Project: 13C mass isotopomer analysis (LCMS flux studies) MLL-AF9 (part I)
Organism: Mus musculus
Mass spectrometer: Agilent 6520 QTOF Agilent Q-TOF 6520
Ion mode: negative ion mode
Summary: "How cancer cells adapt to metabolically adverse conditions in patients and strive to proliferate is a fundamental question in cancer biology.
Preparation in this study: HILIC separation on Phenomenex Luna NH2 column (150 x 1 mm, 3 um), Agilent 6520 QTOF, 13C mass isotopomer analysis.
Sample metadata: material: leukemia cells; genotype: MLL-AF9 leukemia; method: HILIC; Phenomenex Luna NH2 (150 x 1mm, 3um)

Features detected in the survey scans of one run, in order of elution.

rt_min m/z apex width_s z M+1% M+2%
3.14 703.532 1.5e3 18 - - -
3.16 383.350 4.7e3 17 - - -
3.16 691.448 4.2e3 15 1 50 -
3.16 768.547 3.9e3 71 - - -
3.16 271.224 2.6e3 8 - - -
3.16 345.261 1.8e3 6 - - -
3.18 337.233 2.8e3 33 - - -
3.18 792.555 2.0e3 33 - - -
3.18 298.250 1.8e3 4 - - -
3.18 803.466 1.7e3 18 - - -
3.18 343.230 1.5e3 19 - - -
3.18 491.323 1.3e3 16 - - -
3.19 661.396 5.7e3 13 1 51 21
3.19 468.320 3.9e3 14 1 37 -
3.19 259.244 3.0e3 14 - - -
3.19 541.337 2.0e3 14 1 49 -
3.19 665.437 1.8e3 13 - - -
3.19 263.258 1.4e3 10 - - -
3.19 368.248 1.2e3 14 - - -
3.19 669.592 1.2e3 45 - - -
3.21 195.137 4.3e3 15 - - -
3.21 367.347 2.1e3 14 - - -
3.21 710.493 1.9e3 7 - - -
3.21 761.528 1.5e3 16 - - -
3.21 731.511 1.5e3 20 - - -
3.21 326.035 1.4e3 19 - - -
3.21 384.353 1.4e3 11 - - -
3.21 793.306 1.3e3 28 - - -
3.23 121.029 3.9e3 17 - - -
3.23 403.309 3.1e3 20 - - -
3.23 756.521 2.0e3 81 - - -
3.23 375.303 1.8e3 8 - - -
3.23 343.226 1.7e3 10 - - -
3.23 439.293 1.5e3 5 - - -
3.23 480.177 1.4e3 24 - - -
3.23 645.450 1.3e3 70 - - -
3.23 236.175 1.3e3 23 - - -
3.23 729.549 1.3e3 11 - - -
3.24 407.155 2.9e3 49 - - -
3.24 557.286 1.7e3 16 - - -
3.24 829.479 1.5e3 14 - - -
3.24 388.821 1.4e3 16 - - -
3.24 445.346 1.3e3 8 - - -
3.24 809.532 1.2e3 9 - - -
3.26 512.312 4.8e3 5 - - -
3.26 490.319 2.4e3 18 - - -
3.26 239.194 1.7e3 8 - - -
3.26 754.519 1.7e3 32 - - -
3.26 467.158 1.5e3 8 - - -
3.28 391.351 2.8e3 20 - - -
3.28 447.133 1.8e3 17 - - -
3.28 427.327 1.8e3 16 - - -
3.28 734.518 1.6e3 20 - - -
3.29 340.329 2.5e3 17 - - -
3.29 134.046 2.4e3 20 - - -
3.29 271.151 1.7e3 32 - - -
3.29 199.132 1.4e3 8 - - -
3.29 323.188 1.2e3 11 - - -
3.31 709.505 3.8e3 34 1 47 49
3.31 241.143 2.2e3 14 - - -
3.31 134.048 2.0e3 28 - - -
3.31 513.313 1.8e3 14 - - -
3.31 533.287 1.7e3 17 - - -
3.31 619.443 1.6e3 28 - - -
3.31 295.228 1.4e3 7 - - -
3.31 535.301 1.2e3 11 - - -
3.31 617.486 1.2e3 19 - - -
3.33 223.133 2.6e3 15 - - -
3.33 531.275 2.0e3 18 - - -
3.33 269.140 1.9e3 18 - - -
3.33 730.528 1.5e3 5 - - -
3.33 411.380 1.3e3 18 - - -
3.33 274.052 1.2e3 26 - - -
3.34 353.048 5.2e3 15 - - -
3.34 256.058 4.1e3 38 - - -
3.34 782.533 2.8e3 48 - - -
3.34 247.169 1.5e3 20 - - -
3.34 413.246 1.5e3 18 - - -
3.34 449.222 1.4e3 11 - - -
3.34 445.352 1.3e3 16 - - -
3.36 278.054 5.0e3 34 - - -
3.36 325.169 2.5e3 31 - - -
3.36 225.183 2.1e3 14 - - -
3.36 734.531 1.7e3 31 - - -
3.36 818.605 1.6e3 32 1 53 -
3.36 439.285 1.3e3 14 - - -
3.36 610.416 1.2e3 15 - - -
3.36 152.036 1.2e3 33 - - -
3.38 258.062 2.2e3 26 - - -
3.38 445.134 1.7e3 9 - - -
3.38 826.563 1.3e3 29 - - -
3.38 516.153 1.2e3 67 - - -
3.38 230.985 1.2e3 83 - - -
3.39 474.385 3.9e3 35 1 21 -
3.39 760.535 3.2e3 23 - - -
3.39 754.534 1.4e3 9 - - -
3.39 744.521 1.3e3 28 - - -
3.39 657.554 1.2e3 32 - - -
3.41 335.233 5.6e3 19 1 27 -
3.41 711.507 2.1e3 25 - - -
3.41 369.240 2.0e3 39 - - -
3.41 365.248 1.8e3 51 - - -
3.41 502.100 1.6e3 20 - - -
3.41 261.057 1.5e3 80 - - -
3.43 733.529 3.3e3 36 - - -
3.43 820.598 2.1e3 31 - - -
3.43 678.549 1.3e3 52 - - -
3.43 355.204 1.2e3 11 - - -
3.43 778.525 1.2e3 13 - - -
3.44 732.517 3.0e3 45 - - -
3.44 280.052 2.4e3 16 - - -
3.44 368.245 1.7e3 31 - - -
3.44 218.042 1.6e3 21 - - -
3.44 214.188 1.5e3 20 - - -
3.44 862.604 1.4e3 15 1 61 -
3.46 759.542 4.9e3 32 - - -
3.46 703.539 1.9e3 53 - - -
3.46 211.134 1.5e3 13 - - -
3.46 765.400 1.5e3 16 - - -
3.46 800.539 1.4e3 29 - - -
3.46 783.535 1.4e3 25 - - -
3.46 581.074 1.2e3 105 - - -
3.48 728.553 3.4e3 101 - - -
3.48 785.529 1.4e3 49 - - -
3.48 761.545 1.3e3 19 - - -
3.48 706.507 1.3e3 41 - - -
3.48 697.174 1.2e3 44 - - -
3.48 469.297 1.2e3 25 - - -
3.48 716.516 1.2e3 14 - - -
3.49 735.522 5.2e3 29 - - -
3.49 481.259 4.7e3 18 - - -
3.49 847.627 3.7e3 9 - - -
3.49 340.327 1.6e3 7 - - -
3.49 839.541 1.3e3 26 - - -
3.51 794.549 1.8e3 33 - - -
3.51 311.170 1.7e3 13 - - -
3.51 658.571 1.3e3 60 - - -
3.51 773.155 1.2e3 63 - - -
3.51 714.187 1.2e3 33 - - -
3.53 310.173 4.3e3 26 - - -
3.53 710.524 1.6e3 23 - - -
3.53 685.577 1.3e3 17 - - -
3.54 295.224 2.3e3 25 - - -
3.54 888.539 1.7e3 21 - - -
3.54 245.042 1.3e3 25 - - -
3.54 619.434 1.2e3 22 - - -
3.54 687.420 1.2e3 11 - - -
3.56 631.505 1.8e3 37 1 48 -
3.56 193.054 1.6e3 14 - - -
3.56 257.175 1.6e3 16 - - -
3.56 729.556 1.5e3 41 - - -
3.56 455.246 1.2e3 19 - - -
3.56 193.158 1.2e3 27 - - -
3.58 345.137 4.0e3 9 1 20 -
3.58 517.148 1.7e3 94 - - -
3.58 829.285 1.5e3 51 - - -
3.59 251.130 1.7e3 14 - - -
3.59 311.174 1.6e3 17 - - -
3.59 353.340 1.4e3 32 - - -
3.59 696.178 1.3e3 98 - - -
3.61 727.545 5.3e3 72 - - -
3.61 329.151 4.7e3 24 1 23 -
3.61 294.178 4.0e3 26 - - -
3.61 694.473 3.1e3 21 1 41 -
3.61 758.532 3.0e3 48 - - -
3.61 753.552 2.5e3 67 - - -
3.61 299.199 1.9e3 9 - - -
3.61 197.153 1.3e3 23 - - -
3.61 334.085 1.2e3 16 - - -
3.63 185.153 3.7e3 27 - - -
3.63 297.169 1.7e3 18 - - -
3.63 347.139 1.5e3 16 - - -
3.63 849.612 1.4e3 11 - - -
3.63 401.051 1.4e3 53 - - -
3.63 687.409 1.2e3 14 - - -
3.63 176.044 1.2e3 51 - - -
3.64 221.152 1.6e3 24 - - -
3.64 236.102 1.6e3 20 - - -
3.64 834.593 1.3e3 34 1 61 -
3.66 813.537 1.3e3 70 - - -
3.66 902.548 1.3e3 43 - - -
3.68 224.164 2.8e3 24 - - -
3.68 662.476 2.2e3 26 - - -
3.68 630.386 1.5e3 22 - - -
3.68 515.278 1.2e3 42 - - -
3.68 365.119 1.2e3 24 - - -
3.68 326.036 1.2e3 11 - - -
3.68 899.528 1.2e3 43 1 53 -
3.69 297.166 1.6e3 18 - - -
3.69 398.287 1.4e3 19 - - -
3.69 889.553 1.2e3 18 - - -
3.69 862.600 1.2e3 10 - - -
3.69 390.299 1.2e3 15 - - -
3.71 499.376 1.8e3 18 1 42 -
3.71 888.568 1.5e3 33 - - -
3.71 220.144 1.4e3 9 - - -
3.71 388.825 1.4e3 24 - - -
3.73 236.105 1.7e3 16 - - -
3.74 722.503 4.2e3 29 1 73 41
3.74 780.524 3.4e3 38 1 52 -
3.74 407.157 2.4e3 8 - - -
3.74 901.544 2.3e3 46 - - -
3.74 188.045 1.7e3 26 - - -
3.74 331.149 1.7e3 20 - - -
3.74 725.504 1.5e3 23 - - -
3.76 441.328 1.8e3 26 - - -
3.76 833.598 1.7e3 21 - - -
3.76 807.556 1.3e3 17 - - -
3.78 502.098 1.5e3 17 - - -
3.79 271.226 3.4e3 27 1 18 -
3.79 391.288 2.7e3 49 1 35 -
3.79 427.320 2.2e3 18 1 42 -
3.79 865.535 1.9e3 15 - - -
3.79 211.078 1.6e3 31 - - -
3.79 360.121 1.2e3 24 - - -
3.81 877.543 1.8e3 40 1 70 -
3.81 312.158 1.8e3 39 - - -
3.81 336.080 1.4e3 24 - - -
3.83 688.491 3.1e3 27 1 63 -
3.83 463.343 2.9e3 9 - - -
3.83 284.090 1.3e3 37 - - -
3.83 181.063 1.3e3 38 - - -
3.84 741.487 5.6e3 27 - - -
3.84 674.513 2.1e3 39 - - -
3.84 851.534 1.8e3 32 - - -
3.84 132.091 1.6e3 31 - - -
3.84 136.014 1.5e3 5 - - -
3.84 862.623 1.3e3 27 - - -
3.86 798.517 2.9e3 17 - - -
3.88 465.337 1.9e3 8 - - -
3.88 839.556 1.8e3 39 - - -
3.88 825.554 1.7e3 8 - - -
3.88 390.822 1.5e3 65 - - -
3.88 388.827 1.4e3 17 - - -
3.88 115.034 1.3e3 22 - - -
3.88 395.092 1.3e3 25 - - -
3.88 842.602 1.2e3 5 - - -
3.89 211.086 1.6e3 6 - - -
3.89 866.538 1.4e3 43 - - -
3.89 256.236 1.3e3 25 - - -
3.89 852.529 1.2e3 9 - - -
3.91 799.546 4.0e3 30 1 64 23
3.91 445.131 2.2e3 74 1 31 -
3.91 212.088 2.1e3 42 - - -
3.91 796.449 2.0e3 14 - - -
3.91 151.040 2.0e3 11 - - -
3.91 701.543 1.7e3 7 - - -
3.91 136.016 1.5e3 14 - - -
3.91 398.289 1.3e3 9 - - -
3.91 311.220 1.2e3 7 - - -
3.93 138.019 2.2e3 18 - - -
3.93 325.174 1.8e3 21 - - -
3.93 239.130 1.5e3 10 - - -
3.93 716.519 1.4e3 24 - - -
3.93 124.991 1.3e3 21 - - -
3.93 89.024 1.2e3 56 - - -
3.94 816.529 2.4e3 39 - - -
3.94 715.504 2.0e3 12 - - -
3.96 838.560 3.4e3 33 - - -
3.96 168.065 3.2e3 29 - - -
3.96 864.544 3.1e3 34 1 69 -
3.96 393.369 2.0e3 10 - - -
3.96 779.482 1.5e3 7 - - -
3.96 841.545 1.3e3 12 - - -
3.98 463.350 3.2e3 28 - - -
3.98 768.529 2.7e3 14 - - -
3.98 769.520 2.0e3 10 1 57 -
3.98 403.330 1.6e3 12 - - -
3.98 388.820 1.3e3 55 - - -
3.98 880.558 1.3e3 11 - - -
3.99 822.462 2.3e3 13 - - -
3.99 855.503 2.0e3 22 1 57 -
4.01 814.539 5.6e3 52 1 52 -
4.03 805.986 5.0e3 5 - - -
4.03 158.125 3.7e3 30 - - -
4.03 805.488 3.0e3 29 - - -
4.03 209.150 2.9e3 30 1 23 -
4.03 806.506 1.7e3 11 1 43 -
4.03 733.512 1.5e3 38 1 60 -
4.03 727.994 1.2e3 23 - - -
4.04 742.521 1.5e3 12 - - -
4.04 831.501 1.5e3 76 - - -
4.04 311.168 1.2e3 18 - - -
4.06 253.144 4.3e3 28 - - -
4.06 487.399 2.7e3 35 - - -
4.06 903.555 2.1e3 11 1 51 44
4.06 315.248 1.3e3 17 - - -
4.06 779.473 1.3e3 22 - - -
4.08 171.011 1.7e3 21 - - -
4.08 701.571 1.5e3 6 - - -
4.08 839.552 1.5e3 6 - - -
4.08 386.820 1.3e3 81 - - -
4.09 879.558 2.1e3 48 - - -
4.09 335.220 2.1e3 31 - - -
4.09 631.505 1.8e3 82 1 40 -
4.09 798.528 1.4e3 9 - - -
4.09 227.127 1.4e3 8 - - -
4.09 221.080 1.2e3 26 - - -
4.11 291.099 2.1e3 34 - - -
4.11 391.292 1.9e3 7 - - -
4.11 351.220 1.6e3 30 - - -
4.11 236.178 1.2e3 12 - - -
4.13 791.520 3.8e3 71 - - -
4.13 227.199 1.8e3 35 - - -
4.13 393.044 1.2e3 10 - - -
4.14 903.563 1.8e3 34 - - -
4.14 336.092 1.4e3 30 - - -
4.14 218.040 1.2e3 6 - - -
4.14 865.561 1.2e3 11 - - -
4.14 211.128 1.2e3 27 - - -
4.16 74.007 3.5e3 29 - - -
4.16 667.192 1.6e3 5 1 41 -
4.16 173.080 1.2e3 11 - - -
4.16 401.050 1.2e3 33 - - -
4.18 389.300 4.1e3 145 - - -
4.18 371.068 3.0e3 29 - - -
4.18 199.131 1.7e3 28 - - -
4.18 213.148 1.7e3 20 - - -
4.18 207.011 1.7e3 23 - - -
4.19 171.057 1.9e3 24 - - -
4.19 117.034 1.8e3 28 - - -
4.19 272.105 1.8e3 11 - - -
4.19 451.163 1.2e3 42 - - -
4.21 792.520 3.4e3 72 - - -
4.21 840.539 3.1e3 33 - - -
4.21 211.084 3.0e3 20 - - -
4.21 661.198 1.3e3 56 - - -
4.23 613.188 1.6e3 21 - - -
4.23 842.536 1.6e3 15 - - -
4.23 133.991 1.3e3 21 - - -
4.23 370.072 1.2e3 32 - - -
4.24 166.030 2.0e3 10 - - -
4.24 223.027 1.8e3 10 - - -
4.24 690.636 1.5e3 62 - - -
4.24 535.218 1.4e3 18 - - -
4.24 880.560 1.2e3 32 - - -
4.24 187.097 1.2e3 16 - - -
4.26 249.114 3.0e3 20 - - -
4.26 391.049 2.3e3 33 - - -
4.26 468.162 1.7e3 11 - - -
4.26 481.174 1.6e3 51 - - -
4.26 864.572 1.6e3 10 - - -
4.26 390.304 1.4e3 38 - - -
4.26 369.227 1.4e3 29 - - -
4.28 359.116 5.1e3 75 - - -
4.28 173.116 2.2e3 57 - - -
4.28 841.537 1.8e3 36 - - -
4.28 349.085 1.2e3 9 - - -
4.29 347.092 1.4e3 22 - - -
4.29 667.188 1.2e3 15 - - -
4.31 742.530 1.2e3 39 - - -
4.33 659.199 4.5e3 53 1 55 -
4.33 655.545 2.0e3 50 - - -
4.33 277.155 1.7e3 31 - - -
4.33 166.028 1.7e3 12 - - -
4.33 553.193 1.5e3 46 - - -
4.33 702.574 1.4e3 35 - - -
4.33 201.114 1.2e3 40 - - -
4.34 659.524 1.2e3 49 1 55 -
4.36 286.099 3.5e3 66 - - -
4.36 93.034 1.9e3 64 - - -
4.38 209.082 1.2e3 7 - - -
4.39 701.582 2.2e3 38 - - -
4.39 272.102 2.0e3 62 - - -
4.39 539.140 1.9e3 49 1 50 -
4.39 166.031 1.5e3 15 - - -
4.39 903.559 1.5e3 32 - - -
4.39 720.218 1.5e3 58 - - -
4.41 526.144 4.6e3 51 1 49 -
4.41 480.174 2.8e3 56 - - -
4.41 287.098 1.9e3 29 - - -
4.41 882.526 1.8e3 57 - - -
4.41 794.309 1.7e3 62 1 59 -
4.41 177.090 1.6e3 33 - - -
4.41 842.547 1.5e3 6 - - -
4.41 656.560 1.3e3 23 - - -
4.43 544.449 4.6e3 45 1 42 -
4.43 444.135 2.2e3 13 - - -
4.43 711.462 1.2e3 31 - - -
4.44 345.095 3.9e3 26 - - -
4.44 171.060 1.5e3 9 - - -
4.44 907.536 1.5e3 56 - - -
4.46 408.157 2.1e3 57 - - -
4.46 256.235 1.4e3 30 - - -
4.48 793.307 2.5e3 62 - - -
4.48 396.087 2.1e3 11 - - -
4.48 137.024 1.8e3 33 - - -
4.48 223.028 1.7e3 48 - - -
4.48 144.109 1.2e3 40 - - -
4.49 881.523 2.9e3 67 - - -
4.49 61.988 2.2e3 21 - - -
4.49 241.216 1.2e3 23 - - -
4.51 129.088 3.6e3 23 - - -
4.51 211.084 2.5e3 7 - - -
4.51 360.120 2.1e3 57 - - -
4.51 853.274 1.7e3 45 1 63 38
4.53 719.216 2.6e3 50 - - -
4.53 249.114 2.4e3 9 - - -
4.53 825.562 1.2e3 13 - - -
4.54 467.159 5.3e3 31 - - -
